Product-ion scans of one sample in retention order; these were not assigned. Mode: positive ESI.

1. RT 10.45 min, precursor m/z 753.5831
177.087;2762
178.103;2298
229.120;2273
233.117;1980
289.179;2909
312.196;1980
313.177;1809
327.196;3007
329.214;1638
345.201;5380
395.256;2811
425.346;1980
437.336;1711
521.367;1760
655.312;1711
704.551;1882
709.381;7847
710.389;4839
711.383;10000
712.385;6331
750.526;1711
751.544;1760

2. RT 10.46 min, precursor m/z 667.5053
95.080;5028
156.961;2736
176.085;4579
199.980;2886
208.148;2736
273.144;2836
342.265;5224
345.228;2886
345.272;8413
346.278;3982
357.232;2786
390.217;2886
485.297;3433
503.311;10000
504.319;3383
619.417;3135
621.534;3037
648.693;3782
649.454;3582
664.457;3433
665.392;4379
665.448;6073

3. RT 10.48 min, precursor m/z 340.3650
110.107;585
111.119;573
137.127;408
147.834;433
149.131;548
179.176;500
181.151;695
184.167;494
203.181;457
212.196;506
226.213;548
245.224;451
263.232;786
269.270;554
278.214;475
284.294;1334
285.296;445
296.329;506
303.300;1334
321.314;2077
322.316;853
338.340;10000

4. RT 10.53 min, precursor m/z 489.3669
181.058;3313
191.155;2944
203.106;2698
240.269;3250
265.180;4846
301.213;2883
303.223;3128
307.224;10000
309.217;3189
317.254;3495
335.254;3128
339.250;2944
357.228;2760
361.225;2944
417.402;2883
444.326;2760
447.306;4600
450.506;3740
475.363;2821
486.361;8159
487.178;2760
487.369;9509

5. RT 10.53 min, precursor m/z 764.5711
221.097;897
237.139;1158
263.118;1044
266.161;963
289.164;1484
292.192;1240
345.237;1680
361.235;4910
385.247;963
387.251;1224
395.285;1191
398.268;1028
399.253;1077
438.281;1321
441.297;10000
442.301;2056
452.303;1077
562.416;3164
563.413;2056
610.375;3149
611.380;1174
723.504;1207

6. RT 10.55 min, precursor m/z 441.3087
131.008;697
146.906;724
178.127;791
179.116;844
236.989;777
259.194;724
315.158;1863
315.188;818
335.213;724
340.351;979
343.990;724
345.277;1515
359.031;711
399.319;1099
401.338;777
424.912;764
426.719;764
438.415;1475
438.504;10000
439.287;858
439.350;1059
439.506;9922

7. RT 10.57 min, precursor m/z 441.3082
96.086;998
109.063;1109
115.055;1109
126.133;924
134.110;906
178.129;979
189.157;924
204.094;942
214.251;1183
231.136;979
236.206;1128
242.275;961
315.148;1035
319.145;961
319.236;1016
344.958;998
345.120;906
370.235;961
381.323;1016
401.342;1257
438.500;7725
439.504;10000

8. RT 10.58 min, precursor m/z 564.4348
203.102;10000
221.115;1484
232.141;1204
248.177;860
272.171;2538
273.143;3183
274.147;817
312.202;1322
313.176;5635
314.179;1140
348.260;1204
353.205;1678
354.210;957
378.223;1258
381.232;1623
383.254;2345
384.249;1506
396.232;5872
397.234;1893
399.253;1387
561.408;1344
562.395;882

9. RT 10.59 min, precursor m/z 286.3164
105.066;802
110.103;668
116.108;1050
122.162;897
139.986;687
145.126;859
173.097;687
185.097;821
193.163;859
216.131;878
217.080;878
227.138;821
240.266;897
243.232;3740
244.231;1393
260.300;840
261.245;935
265.136;687
266.286;1145
284.165;840
284.294;10000

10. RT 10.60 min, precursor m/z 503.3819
121.102;2488
184.889;2382
186.109;2488
227.055;2646
227.137;3122
279.195;3809
296.188;2700
306.901;2540
351.768;2540
365.243;2434
385.272;4076
400.092;2434
402.284;2752
427.309;3865
444.319;2700
457.359;3493
466.569;2752
478.723;2700
483.399;2752
487.572;2434
500.514;3705
501.353;10000

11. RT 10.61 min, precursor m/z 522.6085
109.068;5132
130.062;8435
164.115;4522
221.110;6174
249.147;9131
253.047;10000
254.041;5828
270.275;4873
317.256;4782
348.223;5132
357.147;9481
388.848;4609
454.075;4436
461.362;6438
480.378;5655
483.340;7220
484.346;5569
504.395;4695
506.417;4522
519.360;5305
520.324;8348
520.578;8003

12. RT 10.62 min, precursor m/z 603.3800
109.100;2329
158.962;3785
192.112;1989
205.081;2814
243.175;1456
249.144;1916
249.190;1456
263.228;1674
289.175;10000
290.181;1650
291.185;2088
313.176;1845
323.289;1650
359.255;2378
361.274;1772
362.265;1699
363.329;1432
375.210;1553
557.397;2814
600.426;1553
601.446;5703
601.591;3445

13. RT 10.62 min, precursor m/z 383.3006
116.920;2685
121.104;3693
127.054;3355
133.112;3019
185.130;3019
191.020;2617
211.160;3624
238.182;4159
245.225;3757
247.177;3288
269.185;3958
273.120;2953
289.861;2685
314.165;2886
317.160;3490
323.188;3355
339.245;2953
343.257;3154
380.302;2685
380.391;2685
381.245;4159
381.317;10000

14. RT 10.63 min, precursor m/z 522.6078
184.888;8988
197.074;4220
213.064;4298
219.172;4924
253.049;8752
270.322;6016
279.193;4532
284.301;4376
319.336;4376
345.273;4142
377.861;4220
415.237;4142
468.314;7424
478.326;7268
483.346;10000
484.335;8676
519.363;5624
519.408;4532
519.571;4220
520.356;4532
520.395;5156
520.574;8752

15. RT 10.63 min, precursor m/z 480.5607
109.066;813
152.074;1260
190.929;893
219.174;6699
220.176;1164
221.115;813
264.194;1723
359.255;1372
375.281;1085
401.297;1339
402.300;1005
417.320;893
437.309;941
441.298;10000
442.298;3125
465.343;941
468.318;1180
469.311;989
477.309;1005
478.329;1085
478.380;1754
478.493;941

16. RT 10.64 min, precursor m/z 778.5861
217.040;1469
238.144;1520
249.158;933
291.188;1209
295.198;984
319.164;1071
321.245;2383
507.367;1053
548.401;1278
549.403;1140
562.413;2539
563.413;2056
592.372;1831
593.367;1675
594.359;1261
610.380;10000
611.390;3230
612.373;1140
613.377;984
774.518;1071
775.409;1157
775.509;1002

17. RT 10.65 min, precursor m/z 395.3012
107.083;1555
110.059;6006
111.063;1978
121.064;3038
126.084;1590
145.102;1837
161.089;1625
163.142;1519
169.199;1801
180.138;1872
181.117;1943
223.166;1695
256.095;1555
268.191;1625
277.180;2014
306.275;2225
313.167;1978
333.267;1766
357.274;1555
367.204;1730
393.209;2649
393.327;10000

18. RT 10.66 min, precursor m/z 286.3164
88.919;604
96.956;721
111.081;638
135.117;704
137.131;604
145.014;654
147.089;621
148.896;587
159.132;771
160.138;704
188.107;721
193.152;654
210.885;671
219.206;1024
243.231;2281
256.114;788
261.261;688
263.845;856
268.263;587
268.300;537
284.295;10000
284.347;621

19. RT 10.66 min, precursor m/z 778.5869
267.166;1328
275.162;1742
339.185;1411
353.213;1577
359.261;1515
373.205;1452
377.218;1348
441.302;1577
461.335;1784
483.342;3174
505.915;1348
548.414;1431
560.389;1369
561.390;1847
562.411;1639
563.414;1909
592.370;2199
610.378;10000
611.380;3610
612.384;3589
613.383;1577
775.512;1868

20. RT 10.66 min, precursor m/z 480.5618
105.066;1001
113.095;969
125.132;985
147.184;824
175.101;1001
189.055;1227
199.052;808
205.153;904
219.170;2955
275.172;824
293.276;888
359.255;1760
360.253;1034
401.296;1955
423.338;1001
441.297;10000
442.302;1825
468.320;2293
477.315;1583
477.358;1308
478.313;1308
478.353;1501

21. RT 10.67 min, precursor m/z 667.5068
184.111;1361
219.103;1020
239.164;1148
247.128;992
279.194;978
289.174;1247
291.178;1232
346.236;1162
357.240;1077
357.271;3230
358.283;1304
454.342;1077
455.336;5682
503.304;10000
504.311;1389
551.399;1205
603.355;1445
622.444;1275
650.468;1133
664.466;1743
665.416;978
665.472;2155

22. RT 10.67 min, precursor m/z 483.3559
135.117;897
138.985;951
146.077;897
176.915;968
189.047;933
199.145;933
203.141;1250
219.175;2482
220.177;1144
234.276;863
257.150;1004
285.218;880
359.257;2376
400.167;933
401.294;1989
402.311;1109
441.298;7904
442.304;2271
443.308;1091
480.549;10000
481.344;6144
481.552;8095

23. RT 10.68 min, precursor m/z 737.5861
177.091;3073
221.114;2952
245.151;2747
313.212;3771
321.240;10000
322.246;3607
330.209;2992
361.232;3360
362.230;3115
379.225;2540
395.244;3115
397.269;4099
441.301;3607
508.349;3852
510.370;2747
689.477;2583
706.519;2992
733.471;4548
734.526;2664
735.449;3976
735.492;6597
735.547;5941

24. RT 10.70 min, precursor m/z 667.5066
92.058;1240
184.107;1731
237.142;1161
239.162;1398
291.175;1476
313.173;1319
315.195;1122
345.221;2361
357.265;1673
358.248;1988
359.255;2086
385.239;1496
403.258;2479
441.328;1515
455.335;5452
485.286;1831
503.301;10000
504.309;2479
621.440;1594
664.473;1377
665.359;1398
665.452;1515

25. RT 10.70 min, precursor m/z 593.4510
181.079;1956
207.101;1663
236.176;2090
249.144;8359
250.144;2157
253.137;1753
277.175;10000
278.179;2742
279.184;2338
283.161;1865
289.177;2786
329.210;2607
333.235;1505
335.258;1775
361.271;1865
362.270;2247
421.327;2269
451.282;1686
548.378;1617
590.429;2338
591.382;2651
591.415;2360

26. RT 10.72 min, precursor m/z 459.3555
97.066;1409
119.084;1436
183.058;1657
219.890;1491
221.112;3674
261.100;1519
269.216;1381
271.224;3203
279.198;1353
289.156;4832
290.162;1381
308.339;1547
334.394;1353
335.255;10000
336.258;4751
377.299;3341
400.417;1436
417.311;2155
421.302;2707
443.348;1740
457.257;1381
457.326;9004

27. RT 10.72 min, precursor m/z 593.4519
165.090;1229
207.137;1694
236.177;2246
249.144;4958
250.150;1716
253.137;1547
277.176;10000
278.180;1653
289.181;2966
294.083;2013
326.080;1483
329.246;1610
333.234;1653
334.239;1356
359.254;1334
361.270;3052
362.273;2076
380.225;2076
421.326;2903
590.388;1313
590.434;1440
591.416;2839

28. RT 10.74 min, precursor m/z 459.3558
95.049;2524
95.082;2723
119.069;2277
123.112;2673
143.086;2773
156.941;2277
183.064;4157
184.883;2426
193.080;2524
221.114;2476
297.220;3514
326.151;2723
335.254;6239
336.256;3367
377.301;5247
377.350;2574
394.347;2476
401.031;2623
421.305;3813
456.315;2970
456.367;2821
457.321;10000

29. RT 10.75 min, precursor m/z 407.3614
97.098;2390
125.058;2779
139.086;2446
141.054;7670
151.074;2446
165.123;2557
189.170;3111
203.173;3002
219.164;2611
219.996;2668
245.224;2834
247.145;2279
250.926;2390
268.243;2334
312.955;2834
334.317;3111
345.280;2779
365.332;3002
375.314;2334
392.350;2945
405.259;2668
405.332;10000

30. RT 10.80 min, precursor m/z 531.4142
51.051;878
98.986;844
155.051;861
163.071;912
201.065;895
204.070;792
207.111;1119
219.141;878
239.770;844
259.127;1085
265.016;792
265.177;1617
279.192;2083
355.383;895
370.273;792
406.414;1188
469.363;10000
470.365;1997
479.446;895
522.546;809
528.567;878
529.387;3167

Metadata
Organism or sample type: Cyanobacteria
Mass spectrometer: maXis
Study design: A library of chromatographic fractions from cyanobacteria collections was profiled by LC-MS/MS for molecular networking and natural product discovery. Runs are plate-well fractions plus DMSO and solvent blanks; no treatment comparison is designed.
Preparation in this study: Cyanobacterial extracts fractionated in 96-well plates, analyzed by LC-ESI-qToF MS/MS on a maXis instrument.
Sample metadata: method: LC-ESI-qToF MS/MS, maXis
Title: Cyanobacteria
Accession: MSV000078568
